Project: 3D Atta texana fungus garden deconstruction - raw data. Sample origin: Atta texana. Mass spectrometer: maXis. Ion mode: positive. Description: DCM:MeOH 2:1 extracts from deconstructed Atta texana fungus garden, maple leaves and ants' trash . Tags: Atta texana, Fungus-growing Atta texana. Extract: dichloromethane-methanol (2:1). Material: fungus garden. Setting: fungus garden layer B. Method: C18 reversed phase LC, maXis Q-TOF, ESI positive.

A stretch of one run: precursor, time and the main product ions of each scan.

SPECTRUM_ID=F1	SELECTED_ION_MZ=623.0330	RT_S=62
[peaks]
269.936[5]
274.932[4]
287.946[5]
289.943[7]
290.927[4]
291.938[5]
331.953[12]
333.950[5]
349.966[4]
351.958[8]
352.941[4]
353.955[5]
373.961[4]
393.969[22]
395.967[6]
413.976[15]
415.973[15]
455.985[21]
457.981[6]
475.993[25]
477.992[37]
478.989[4]
540.006[100]
541.009[12]
558.016[35]
559.023[4]
623.030[91]

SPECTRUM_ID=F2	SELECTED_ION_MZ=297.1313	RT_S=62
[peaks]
110.074[7]
119.050[6]
120.078[14]
128.059[6]
130.060[6]
136.078[16]
138.096[7]
140.067[6]
145.062[7]
152.073[7]
166.041[7]
166.082[6]
167.061[7]
169.101[10]
172.038[7]
177.084[6]
182.084[6]
187.108[16]
188.075[8]
188.877[7]
204.029[6]
208.100[6]
217.089[8]
218.076[6]
223.954[8]
234.101[7]
236.092[8]
246.036[8]
250.010[6]
260.071[7]
280.129[6]
281.135[10]
285.049[8]
295.112[7]
295.139[10]
297.129[100]

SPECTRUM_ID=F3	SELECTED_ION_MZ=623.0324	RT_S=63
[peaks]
269.936[4]
287.948[5]
289.942[6]
291.938[6]
329.959[4]
331.954[13]
333.951[3]
351.958[8]
353.955[5]
373.962[4]
391.974[3]
393.971[25]
395.967[4]
413.977[15]
415.974[13]
455.987[18]
457.986[7]
475.993[20]
477.989[35]
478.993[4]
540.005[92]
541.006[11]
558.017[30]
623.031[100]

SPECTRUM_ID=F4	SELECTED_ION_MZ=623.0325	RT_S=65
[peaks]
289.942[6]
291.939[4]
329.959[4]
331.953[11]
333.951[4]
351.960[8]
353.956[6]
373.964[4]
391.974[4]
393.970[21]
395.967[3]
411.983[3]
413.977[15]
415.972[15]
455.988[18]
457.982[6]
475.996[21]
477.990[34]
478.990[4]
540.006[100]
541.012[11]
558.016[30]
559.019[4]
623.033[97]

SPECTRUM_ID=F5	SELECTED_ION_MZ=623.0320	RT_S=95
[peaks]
269.937[4]
287.947[5]
289.942[8]
290.929[4]
291.938[4]
311.947[4]
329.958[4]
331.954[11]
351.959[10]
353.955[4]
373.963[5]
391.976[4]
393.971[23]
395.969[4]
413.975[15]
415.972[12]
455.988[20]
457.983[5]
475.993[22]
477.988[39]
478.990[5]
540.005[100]
541.009[12]
558.015[33]
559.020[4]
623.031[90]

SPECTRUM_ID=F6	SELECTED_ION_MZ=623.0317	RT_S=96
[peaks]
269.936[5]
287.947[5]
289.944[7]
290.929[5]
291.941[4]
329.958[5]
331.953[12]
333.949[4]
351.961[8]
352.946[3]
353.956[5]
393.972[25]
395.966[4]
413.977[17]
415.972[14]
455.987[20]
457.981[7]
475.994[25]
477.990[39]
478.990[4]
540.007[100]
541.009[14]
558.018[35]
559.020[5]
623.032[88]

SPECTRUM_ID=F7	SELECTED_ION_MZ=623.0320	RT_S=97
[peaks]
269.936[4]
287.948[4]
289.942[7]
291.939[4]
311.948[3]
329.958[4]
331.953[12]
333.949[4]
351.961[8]
353.954[6]
373.965[5]
393.970[22]
395.964[5]
413.977[14]
415.972[13]
455.987[22]
457.984[7]
475.994[23]
477.989[40]
478.990[4]
540.005[100]
541.009[12]
558.016[33]
559.019[4]
623.032[94]

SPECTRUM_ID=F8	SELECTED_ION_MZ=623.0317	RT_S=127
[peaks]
125.992[5]
269.937[5]
287.948[4]
289.943[5]
290.926[5]
291.939[5]
311.948[4]
329.956[4]
331.954[13]
333.949[5]
351.959[8]
353.958[5]
373.968[5]
391.975[4]
393.971[23]
395.966[5]
413.976[15]
415.971[13]
455.987[20]
457.982[7]
475.993[27]
477.990[42]
478.990[5]
540.006[100]
541.008[13]
558.017[34]
559.019[4]
623.032[97]

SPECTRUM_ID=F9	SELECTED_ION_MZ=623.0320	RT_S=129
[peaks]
269.938[4]
289.943[6]
290.928[4]
291.940[4]
329.960[4]
331.953[13]
333.950[4]
351.962[7]
353.958[4]
373.963[4]
393.971[22]
395.967[3]
413.976[14]
415.971[14]
455.988[20]
457.983[6]
475.993[24]
477.989[38]
478.991[4]
540.006[100]
541.008[11]
558.017[32]
559.020[4]
623.032[86]

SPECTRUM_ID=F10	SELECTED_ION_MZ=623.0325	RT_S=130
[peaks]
125.992[4]
245.938[3]
247.933[4]
269.938[4]
287.947[5]
289.942[8]
290.928[4]
291.938[4]
311.947[4]
329.959[4]
331.954[13]
333.950[4]
351.960[9]
352.942[4]
353.956[5]
373.963[5]
393.971[25]
395.966[4]
413.976[15]
415.973[12]
455.987[20]
457.984[6]
475.994[23]
477.989[39]
478.989[5]
540.006[100]
541.009[11]
558.017[34]
559.020[4]
623.032[92]

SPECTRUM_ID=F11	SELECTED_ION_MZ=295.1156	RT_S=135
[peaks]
101.049[49]
105.028[40]
105.063[51]
119.087[90]
122.061[46]
123.081[51]
135.114[62]
137.023[62]
145.103[57]
147.078[38]
153.096[48]
164.039[43]
166.100[51]
167.069[44]
168.066[45]
181.095[41]
182.012[54]
182.118[49]
189.098[43]
194.076[39]
197.113[39]
203.111[44]
209.049[40]
209.075[42]
209.126[39]
215.014[45]
215.970[44]
225.072[39]
229.085[49]
232.052[48]
234.119[39]
241.126[46]
258.004[44]
276.154[77]
279.120[100]
293.169[43]

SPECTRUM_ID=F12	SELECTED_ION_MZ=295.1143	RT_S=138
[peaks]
109.024[17]
109.063[19]
122.094[21]
123.099[24]
129.069[16]
135.046[16]
135.087[19]
139.076[16]
141.096[25]
148.025[21]
157.108[17]
163.070[21]
171.109[21]
177.084[22]
184.113[16]
187.000[21]
188.106[16]
190.121[17]
191.067[19]
191.101[21]
196.117[16]
197.078[17]
202.044[21]
204.102[29]
205.126[22]
207.076[16]
209.053[16]
213.042[18]
216.108[16]
223.136[19]
251.117[16]
258.137[19]
261.091[18]
277.106[19]
279.122[41]
295.117[100]

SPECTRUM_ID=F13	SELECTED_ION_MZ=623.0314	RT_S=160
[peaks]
269.939[4]
287.947[4]
289.943[7]
290.926[3]
291.940[5]
311.947[3]
329.956[3]
331.954[13]
333.949[5]
351.959[8]
353.955[5]
373.965[4]
393.970[20]
395.967[4]
413.977[13]
415.972[12]
455.987[19]
457.983[7]
475.993[21]
477.989[37]
478.991[5]
540.006[100]
541.007[12]
558.017[35]
559.020[4]
623.032[89]

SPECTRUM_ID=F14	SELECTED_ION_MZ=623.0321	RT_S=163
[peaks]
125.991[4]
245.936[4]
269.936[4]
287.945[5]
289.942[7]
290.929[5]
291.939[4]
329.957[4]
331.954[13]
349.964[3]
351.959[10]
353.953[5]
373.961[5]
393.970[24]
395.963[4]
413.978[16]
415.973[16]
455.989[21]
457.982[7]
475.993[25]
477.990[39]
478.991[6]
540.007[100]
541.007[11]
558.018[32]
559.022[3]
623.033[91]

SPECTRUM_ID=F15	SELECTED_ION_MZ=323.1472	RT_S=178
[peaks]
97.066[16]
101.060[21]
107.052[18]
109.069[16]
113.058[23]
119.086[39]
124.091[17]
131.086[20]
133.100[28]
134.103[20]
145.104[19]
147.085[19]
157.100[35]
159.087[16]
165.055[17]
179.126[16]
180.092[17]
181.100[23]
185.093[31]
191.110[16]
204.077[18]
204.142[25]
211.114[17]
217.164[17]
222.087[17]
229.086[16]
233.013[16]
249.178[17]
251.125[23]
265.099[39]
279.147[16]
280.163[19]
305.136[18]
307.151[50]
321.132[18]
323.144[100]

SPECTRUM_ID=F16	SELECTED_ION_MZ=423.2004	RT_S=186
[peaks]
99.043[8]
120.079[6]
123.042[7]
137.096[7]
144.090[5]
146.062[8]
149.063[6]
151.042[6]
155.032[5]
163.074[8]
165.092[6]
180.100[7]
191.103[7]
204.108[5]
208.144[6]
211.106[8]
213.055[9]
227.077[6]
239.098[6]
263.130[6]
281.148[5]
292.099[6]
307.170[8]
314.173[6]
321.095[5]
325.153[6]
332.128[5]
368.153[6]
377.199[6]
405.150[6]
405.185[15]
406.199[7]
407.174[10]
421.182[26]
421.232[10]
423.196[100]

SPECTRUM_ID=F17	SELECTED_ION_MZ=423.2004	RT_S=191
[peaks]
117.069[5]
119.086[10]
125.061[8]
135.080[9]
137.062[6]
137.099[9]
145.101[8]
151.037[6]
151.075[12]
161.093[6]
163.110[8]
187.107[10]
203.105[6]
206.087[7]
210.083[6]
216.109[7]
221.105[6]
223.110[9]
225.103[6]
239.138[6]
251.148[7]
265.157[7]
277.154[6]
279.116[5]
281.141[5]
295.083[7]
329.177[6]
337.179[6]
357.123[7]
361.187[6]
363.173[5]
363.222[8]
405.187[14]
407.200[8]
421.180[12]
423.197[100]

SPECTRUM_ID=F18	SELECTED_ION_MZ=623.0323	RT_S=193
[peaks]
125.991[3]
269.936[4]
287.947[5]
289.943[8]
290.929[5]
291.937[4]
325.199[4]
329.958[5]
331.953[11]
333.948[4]
351.959[10]
352.945[3]
353.955[6]
373.963[4]
391.975[5]
393.971[24]
395.967[4]
413.977[13]
415.974[15]
455.987[22]
457.982[8]
475.994[24]
477.989[41]
540.005[100]
541.009[11]
558.017[32]
623.031[87]

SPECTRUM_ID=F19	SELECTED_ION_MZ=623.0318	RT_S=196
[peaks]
269.937[5]
287.948[5]
289.943[7]
290.927[4]
311.948[4]
329.957[4]
331.954[13]
333.950[5]
349.965[3]
351.960[9]
353.954[5]
373.962[4]
391.975[4]
393.971[22]
395.966[4]
413.977[15]
415.972[14]
455.987[22]
457.984[7]
475.994[23]
477.989[37]
478.990[5]
540.006[100]
541.007[11]
558.016[33]
559.021[5]
623.031[92]

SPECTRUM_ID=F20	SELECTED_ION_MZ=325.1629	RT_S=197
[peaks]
97.067[9]
105.070[25]
109.066[12]
109.104[10]
121.068[11]
121.102[11]
125.021[9]
127.009[10]
131.085[9]
135.122[10]
137.056[9]
137.095[14]
149.026[9]
149.094[10]
151.076[10]
159.120[14]
161.094[15]
163.067[13]
175.114[19]
179.143[12]
183.106[11]
193.090[11]
199.151[13]
203.065[11]
225.156[9]
229.119[12]
231.139[13]
247.169[10]
259.137[12]
261.213[9]
262.119[10]
281.172[17]
307.165[17]
323.143[14]
323.184[30]
325.165[100]

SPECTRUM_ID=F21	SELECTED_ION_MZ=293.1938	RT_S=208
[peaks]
107.085[5]
109.067[3]
138.130[3]
159.114[4]
161.093[4]
177.162[3]
193.081[6]
194.085[9]
212.096[16]
230.106[100]
231.108[6]
248.116[80]
249.119[17]
257.117[23]
258.126[4]
275.123[5]

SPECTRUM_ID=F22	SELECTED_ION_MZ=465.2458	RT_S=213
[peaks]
119.083[14]
129.072[15]
133.099[16]
135.078[17]
147.114[20]
153.091[17]
157.102[21]
159.116[23]
161.096[16]
173.096[14]
177.122[13]
185.131[16]
189.087[19]
191.106[20]
195.106[19]
199.117[17]
203.105[16]
205.126[22]
209.127[13]
217.125[14]
221.114[18]
231.106[16]
241.116[14]
243.143[13]
250.077[13]
251.126[14]
253.116[14]
263.123[19]
281.134[14]
321.177[13]
405.231[16]
429.259[14]
447.279[14]
449.216[33]
463.219[33]
465.250[100]

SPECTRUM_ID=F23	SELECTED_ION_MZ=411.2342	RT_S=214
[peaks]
99.045[9]
107.086[10]
131.091[9]
133.099[10]
157.100[9]
161.060[9]
165.092[14]
183.064[12]
185.094[12]
187.109[14]
195.099[15]
197.099[10]
201.091[10]
201.128[9]
203.072[8]
203.108[9]
205.119[18]
207.101[13]
217.089[9]
223.148[13]
231.131[13]
235.145[12]
266.166[10]
271.167[8]
275.128[13]
285.148[9]
295.151[11]
323.167[10]
365.224[9]
367.237[9]
375.207[15]
393.193[11]
393.252[23]
409.145[8]
409.219[57]
411.232[100]

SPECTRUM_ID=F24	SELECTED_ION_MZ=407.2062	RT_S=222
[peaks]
126.020[12]
130.061[7]
134.106[7]
145.101[17]
151.077[9]
151.108[7]
161.093[10]
173.128[10]
175.110[19]
191.071[12]
191.097[7]
193.120[8]
195.121[7]
203.102[8]
205.129[8]
217.120[7]
219.143[6]
227.134[7]
230.125[9]
231.136[8]
235.096[7]
239.111[7]
241.122[9]
265.145[7]
285.152[9]
295.173[7]
296.120[6]
343.201[6]
361.201[7]
363.209[9]
365.228[7]
389.189[10]
390.263[9]
391.214[9]
405.185[18]
407.203[100]

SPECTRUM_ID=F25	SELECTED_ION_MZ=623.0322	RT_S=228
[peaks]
125.992[4]
269.937[7]
287.946[5]
289.942[8]
290.928[6]
291.939[4]
311.948[4]
331.953[13]
333.947[4]
351.960[11]
353.956[5]
373.967[4]
391.975[3]
393.970[22]
395.967[5]
413.977[17]
415.971[14]
416.964[3]
455.988[22]
457.983[6]
475.994[26]
477.990[41]
478.988[4]
540.006[100]
541.011[11]
558.017[35]
559.019[5]
623.031[93]

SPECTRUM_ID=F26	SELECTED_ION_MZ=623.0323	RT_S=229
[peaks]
269.938[4]
287.947[5]
289.943[7]
290.927[4]
291.939[5]
329.958[5]
331.953[10]
349.964[4]
351.960[9]
353.957[5]
371.967[4]
373.965[4]
393.971[24]
395.968[4]
413.977[16]
415.973[14]
455.988[19]
457.984[7]
475.994[23]
477.989[39]
478.987[5]
540.006[100]
541.010[11]
558.016[36]
559.019[4]
623.033[94]

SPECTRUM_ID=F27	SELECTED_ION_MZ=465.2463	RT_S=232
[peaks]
119.085[11]
133.102[20]
143.083[16]
145.104[13]
147.080[15]
148.120[17]
151.111[12]
157.096[17]
159.116[20]
163.070[16]
163.116[13]
165.091[14]
169.084[19]
177.125[28]
179.109[13]
185.133[11]
195.119[15]
197.133[11]
199.108[11]
201.123[15]
205.121[17]
211.105[15]
213.161[27]
217.121[12]
229.161[17]
241.161[13]
249.146[12]
257.127[12]
269.153[20]
357.206[12]
363.193[13]
421.254[13]
447.195[21]
463.230[47]
463.304[15]
465.243[100]

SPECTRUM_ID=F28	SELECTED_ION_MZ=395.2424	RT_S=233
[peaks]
96.053[9]
107.084[10]
118.063[11]
120.990[9]
135.118[11]
143.087[13]
149.096[10]
158.115[10]
159.114[9]
161.062[16]
165.092[13]
173.094[11]
175.110[14]
177.091[10]
177.130[14]
183.094[14]
183.113[14]
185.094[10]
191.099[14]
201.087[9]
201.125[18]
211.150[10]
217.127[12]
244.140[13]
254.113[9]
265.145[12]
269.154[14]
269.191[11]
295.167[14]
318.200[12]
335.176[11]
335.257[14]
359.222[12]
393.188[32]
393.238[21]
395.239[100]

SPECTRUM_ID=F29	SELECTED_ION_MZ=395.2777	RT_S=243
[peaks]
95.085[5]
97.031[3]
119.087[4]
121.100[5]
125.062[4]
135.079[4]
135.113[4]
145.100[5]
147.110[3]
151.071[4]
155.070[4]
159.116[6]
163.109[4]
169.103[3]
177.085[3]
180.105[3]
182.086[3]
189.128[3]
193.110[3]
197.130[3]
201.092[4]
209.156[3]
213.123[5]
224.122[4]
241.156[3]
251.180[3]
335.252[9]
337.212[3]
359.260[5]
375.177[3]
377.271[9]
378.205[3]
379.245[5]
393.176[3]
393.223[9]
395.275[100]

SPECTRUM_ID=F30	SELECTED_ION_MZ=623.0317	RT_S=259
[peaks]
125.992[3]
204.973[4]
248.981[4]
269.937[5]
287.949[5]
289.944[7]
290.927[4]
291.938[4]
309.952[3]
311.951[5]
329.957[4]
331.955[14]
333.950[5]
349.965[4]
351.961[9]
353.956[4]
373.964[4]
393.971[23]
395.967[5]
413.978[14]
414.971[3]
415.975[15]
455.988[19]
457.984[9]
475.994[25]
477.990[39]
478.993[4]
540.006[100]
541.011[12]
558.019[32]
623.033[84]

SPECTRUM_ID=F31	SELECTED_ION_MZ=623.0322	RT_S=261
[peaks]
287.948[4]
289.944[7]
290.928[5]
291.940[4]
329.958[4]
331.954[11]
333.946[4]
351.960[7]
353.956[4]
373.963[4]
393.970[23]
395.966[6]
411.983[4]
413.977[13]
415.973[12]
455.987[22]
457.984[6]
475.993[21]
477.989[41]
540.006[100]
541.008[11]
558.017[34]
559.019[5]
623.031[87]

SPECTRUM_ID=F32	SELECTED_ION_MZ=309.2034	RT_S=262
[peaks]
99.048[7]
105.033[6]
116.079[6]
119.069[6]
119.090[11]
137.095[8]
138.101[7]
151.037[7]
159.076[5]
166.132[7]
175.133[7]
185.127[5]
209.077[7]
209.117[9]
212.106[5]
214.168[6]
215.057[10]
217.040[9]
217.154[6]
221.062[7]
223.060[8]
229.076[6]
229.174[6]
231.094[6]
234.059[6]
236.202[7]
246.038[6]
250.128[6]
251.189[6]
255.082[9]
269.103[6]
278.160[5]
287.065[6]
307.152[8]
309.202[100]

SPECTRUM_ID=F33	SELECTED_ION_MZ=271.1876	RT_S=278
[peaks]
96.090[6]
105.071[4]
112.108[6]
125.010[5]
157.096[4]
158.016[5]
159.110[5]
165.165[4]
169.046[6]
169.105[8]
171.117[12]
177.087[5]
183.109[5]
185.106[5]
186.104[5]
199.095[4]
201.029[7]
211.153[5]
230.045[5]
241.113[4]
251.200[5]
253.108[6]
271.186[100]

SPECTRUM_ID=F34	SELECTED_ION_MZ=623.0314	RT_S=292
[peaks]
125.992[5]
204.974[4]
269.936[4]
287.946[4]
289.944[7]
290.928[3]
291.939[3]
309.952[4]
311.947[4]
329.955[5]
331.953[12]
333.949[5]
351.961[9]
353.954[5]
373.964[5]
391.974[4]
393.970[24]
395.967[4]
413.976[18]
415.972[12]
455.987[22]
457.983[6]
475.994[21]
477.989[40]
478.987[6]
540.005[100]
541.010[13]
558.017[33]
559.021[3]
623.031[87]

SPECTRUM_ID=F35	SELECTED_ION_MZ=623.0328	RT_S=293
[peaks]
204.973[4]
245.936[4]
269.937[5]
289.943[7]
290.928[6]
291.937[4]
331.953[12]
333.948[5]
351.961[10]
352.944[4]
353.957[4]
373.964[4]
391.974[4]
393.970[22]
395.969[4]
413.976[15]
415.972[12]
455.988[22]
457.982[8]
475.994[23]
477.990[38]
478.988[4]
540.006[100]
541.009[13]
558.017[36]
559.021[5]
623.032[95]

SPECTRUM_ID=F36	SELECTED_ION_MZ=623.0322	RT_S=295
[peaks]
125.992[5]
204.973[3]
245.935[3]
269.936[4]
287.947[5]
289.944[6]
290.929[5]
291.938[4]
329.958[4]
331.954[14]
333.949[4]
351.960[9]
353.957[5]
371.968[3]
391.974[4]
393.972[23]
395.965[4]
411.978[4]
413.978[15]
415.973[13]
455.989[19]
457.983[8]
475.994[23]
477.989[37]
478.988[5]
540.007[100]
541.010[11]
558.016[31]
559.020[4]
623.033[83]

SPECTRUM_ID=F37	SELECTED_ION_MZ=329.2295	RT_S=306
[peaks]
98.982[6]
100.053[5]
133.103[4]
151.115[4]
161.093[4]
171.009[3]
173.132[3]
174.068[3]
177.088[3]
179.102[4]
183.083[4]
187.076[5]
191.066[3]
195.118[4]
199.077[3]
205.110[3]
207.117[5]
209.017[3]
209.134[15]
214.069[3]
216.138[3]
221.131[3]
221.153[3]
225.027[3]
233.152[4]
237.110[4]
240.118[10]
253.122[5]
254.129[3]
263.164[4]
269.152[4]
272.126[3]
276.181[3]
277.115[3]
307.153[3]
329.230[100]

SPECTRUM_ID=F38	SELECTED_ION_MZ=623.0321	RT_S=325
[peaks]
125.991[4]
240.174[9]
247.932[4]
269.935[5]
287.947[4]
289.944[7]
290.926[4]
291.938[5]
329.957[4]
331.953[13]
333.951[4]
351.960[11]
352.946[4]
353.957[6]
373.964[5]
391.976[4]
393.970[23]
395.966[4]
413.977[14]
415.971[16]
455.987[20]
457.985[6]
475.996[22]
477.990[42]
478.991[6]
502.244[5]
540.006[100]
541.008[14]
558.015[39]
559.019[6]
562.264[11]
623.032[97]

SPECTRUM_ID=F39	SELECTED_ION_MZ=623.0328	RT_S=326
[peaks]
125.992[4]
204.973[3]
240.176[4]
269.936[5]
287.947[3]
289.943[8]
290.927[3]
291.937[4]
311.946[4]
329.957[4]
331.953[13]
333.949[5]
349.966[4]
351.958[11]
352.947[4]
353.956[5]
373.964[4]
393.970[24]
395.968[6]
411.981[4]
413.977[17]
415.974[13]
416.956[4]
455.986[20]
456.988[4]
457.985[8]
475.994[26]
477.990[42]
478.987[4]
502.238[4]
540.006[100]
541.009[13]
558.017[36]
559.017[4]
562.264[6]
623.032[89]

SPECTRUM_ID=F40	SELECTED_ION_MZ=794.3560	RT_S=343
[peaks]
99.046[3]
131.087[4]
143.082[6]
169.100[5]
195.115[3]
209.132[5]
217.162[3]
228.174[3]
235.168[4]
242.199[3]
247.133[3]
249.104[4]
251.142[3]
255.148[3]
287.166[3]
292.204[28]
293.210[10]
310.213[3]
333.207[5]
352.229[19]
353.223[3]
379.161[3]
407.331[3]
434.230[4]
437.103[3]
445.268[3]
494.245[3]
554.273[8]
557.299[3]
614.299[10]
674.310[21]
675.305[5]
734.341[50]
735.339[19]
736.334[13]
794.357[100]
